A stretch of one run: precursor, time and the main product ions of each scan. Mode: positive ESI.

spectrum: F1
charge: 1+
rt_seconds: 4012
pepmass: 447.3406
m/z	abundance (%)
149.0211	100

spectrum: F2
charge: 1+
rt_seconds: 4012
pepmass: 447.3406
m/z	abundance (%)
289.1187	100
141.1002	84
307.2559	45
429.3878	8
388.0262	7
149.0578	7
309.1084	7
430.2230	5
431.2044	5
415.1526	5
204.8094	5
335.1958	4

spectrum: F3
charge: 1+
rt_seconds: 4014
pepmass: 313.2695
m/z	abundance (%)
313.2691	100
95.0843	32
109.0997	18
257.2437	17
97.0999	11
123.1152	10
103.0739	5
239.2337	4
137.1304	3
117.0892	2
101.0581	2
111.1153	2
91.0528	2
221.2233	2
135.1150	1
151.1458	1

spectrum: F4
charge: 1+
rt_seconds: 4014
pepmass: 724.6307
m/z	abundance (%)
451.3717	100
563.4944	94
425.3565	86
439.3716	85
479.4020	75
549.4791	75
453.3870	60
95.0843	46
535.4638	45
465.3868	41
109.0997	38
361.2683	24
123.1151	24
127.1100	24
97.0999	19
135.1149	18
121.0993	17
141.1254	16
467.4024	15
137.1306	15
265.2486	14
239.2331	12
111.1154	12
155.1407	12
251.2338	11
507.4328	11
211.2021	11
364.2563	11
149.1302	10
437.3575	9
411.3406	9
237.2170	9
521.4510	9
493.4208	6
184.0707	5
233.2227	5

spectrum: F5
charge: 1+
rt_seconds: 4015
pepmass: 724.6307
m/z	abundance (%)
563.5245	100
439.3374	65
451.4124	62
549.5419	57
707.6934	55
453.3475	53
425.3459	48
535.5252	38
479.4403	31
666.6008	26
465.4193	23
364.1971	18
682.6449	14
467.3732	13
507.4984	12
689.6047	10
706.6405	10
411.3376	8
365.3533	7
627.6438	7
481.4273	6
493.5677	5
361.3367	5
708.5402	5
681.6013	5

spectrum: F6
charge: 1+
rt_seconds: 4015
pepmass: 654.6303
m/z	abundance (%)
637.6104	100
636.7568	97
370.4088	20
619.7045	20
311.3042	18
596.5792	11
557.5699	11
598.5212	10
369.4034	10
353.4116	8
611.0919	8
594.6290	8
599.3458	8
618.6762	7
645.2908	7
465.4742	7
626.4254	5
341.3477	5
623.6147	5
564.3649	5
481.5041	5
298.1917	5
549.6822	5
554.8696	5
608.6102	5
398.1525	4
300.2639	4
269.2688	4
601.7354	4
584.8032	4
266.9193	4
574.5355	4
508.5560	4
505.4853	4
620.3749	4
443.3214	4

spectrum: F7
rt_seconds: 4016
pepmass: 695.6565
m/z	abundance (%)
695.6648	100
677.5518	45
311.2871	33
678.7728	25
679.5247	22
660.5663	13
312.2174	11
637.6353	7
613.5367	7
650.6661	7
498.5994	6
678.1687	6
309.2255	6
339.3331	6
534.5987	6
686.9990	5
635.7349	5
667.0546	4
438.2758	4
221.1429	4
639.4329	4
541.4832	4
571.3912	4
456.5248	4
387.4221	3
649.6695	3
443.3306	3
651.7532	3
667.6915	3
442.4020	3
668.6080	3
683.5243	3
551.7210	3
186.1072	3
436.4855	3
368.3900	3

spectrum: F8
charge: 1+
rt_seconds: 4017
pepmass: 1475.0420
m/z	abundance (%)
875.5533	100
899.5188	74
853.4613	50
900.6545	49
881.6323	42
871.4791	35
872.5603	35
897.4884	35
854.3381	33
876.5315	31
879.6711	25
855.6323	19
601.4349	16
602.5193	15
599.6398	15
574.4901	14
600.3344	14
1301.1616	13
1415.1423	13
716.3662	13
877.6317	12
856.5056	12
717.1552	11
874.6796	11
485.4024	11
873.6730	10
1269.0995	10
898.4706	9
1205.2563	9
551.0760	9
1194.7776	8
744.2419	8
453.2590	8
644.6733	8
752.9258	8
626.6577	7

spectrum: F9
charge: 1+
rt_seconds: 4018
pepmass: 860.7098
m/z	abundance (%)
842.7889	100
590.6385	61
576.6175	51
604.4278	41
736.7761	33
315.3394	33
184.0536	30
674.9668	23
734.7853	19
817.7201	19
562.7111	18
650.6937	18
507.5835	16
718.6234	16
852.3917	15
534.4654	14
621.7261	14
333.3550	13
801.4120	13
778.8990	12
845.3064	11
834.8986	11
737.7234	11
603.4832	11
675.5878	10
745.5419	10
634.7159	10
825.7339	8
577.4446	7
589.6084	7
854.2250	6
800.3086	6
730.0253	6
824.3622	6

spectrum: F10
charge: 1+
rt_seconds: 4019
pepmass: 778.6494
m/z	abundance (%)
184.0705	100
185.0741	23
186.0748	10

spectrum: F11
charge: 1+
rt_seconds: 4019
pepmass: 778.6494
m/z	abundance (%)
183.9714	100
185.0612	35
654.6385	32
760.6924	11
743.4469	11
392.4207	11
593.6482	7
186.1241	6
735.9626	5
597.5370	5

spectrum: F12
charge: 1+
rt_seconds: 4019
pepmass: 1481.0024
m/z	abundance (%)
274.9649	100
276.9691	28
95.0845	18
256.9549	17
176.9895	15
184.0700	11
1296.9911	11
1268.3689	10
1264.2899	10
275.9687	10
422.7437	8
1268.9716	8
986.4499	8
1254.6149	8
148.0992	8
1454.6149	7
1180.3129	7
113.0600	7
121.0987	7
156.1819	7
1283.8319	7
138.0782	7
620.3765	7
176.1756	7
472.3527	6
150.9712	6
761.1476	6
711.3671	6
1454.8962	6

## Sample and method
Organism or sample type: Homo sapiens
Mass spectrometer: LTQ Orbitrap Velos
Study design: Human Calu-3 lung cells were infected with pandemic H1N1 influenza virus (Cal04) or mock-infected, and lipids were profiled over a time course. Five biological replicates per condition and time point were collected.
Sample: strain: Calu-3; treatment: mock infection; time: 12 h; material: cultured lung cells, lipid extract; extract: MPLEx chloroform/methanol, organic phase (lipids); method: lipidomics LC-MS/MS, positive mode, C18 column, LTQ Orbitrap Velos
Title: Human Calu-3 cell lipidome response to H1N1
